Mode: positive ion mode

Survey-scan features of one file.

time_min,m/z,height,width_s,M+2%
11.88,112.956,1.4e1,6,-
11.88,114.966,9.1e0,7,-
11.89,154.964,8.8e0,3,-
11.90,130.967,2.2e1,5,-
11.90,165.991,1.6e1,5,-
11.90,144.989,8.6e0,5,-
11.90,101.510,6.9e0,4,-
11.91,184.985,3.8e1,6,-
11.91,128.953,2.8e1,10,-
11.91,522.282,2.0e1,6,-
11.92,111.523,3.0e1,4,-
11.92,159.972,1.0e1,4,-
11.92,101.076,1.0e1,6,-
11.93,358.262,8.1e0,4,-
11.93,523.301,7.1e0,4,-
11.94,401.289,3.6e1,7,-
11.95,468.378,1.7e1,3,-
11.95,110.520,6.1e0,4,-
11.97,117.959,1.4e1,4,-
11.97,258.887,1.0e1,5,-
11.97,124.961,6.4e0,7,-
11.97,165.985,1.6e1,11,-
11.98,145.955,2.0e1,3,-
11.99,158.005,1.0e1,3,-
12.00,241.886,3.2e1,10,-
12.00,142.988,1.7e1,4,-
12.01,140.994,2.2e1,6,-
12.01,117.954,1.3e1,4,-
12.01,358.267,1.0e1,3,-
12.01,159.969,1.0e1,5,-
12.01,149.951,9.1e0,5,-
12.02,165.989,2.1e1,6,-
12.02,130.965,1.7e1,8,-
12.03,101.509,1.1e1,7,-
12.03,507.274,9.1e0,4,-
12.03,305.261,7.2e0,3,-
12.03,660.491,6.6e0,6,-
12.04,393.344,9.1e0,4,-
12.04,394.340,9.1e0,6,-
12.05,379.303,3.5e1,8,-
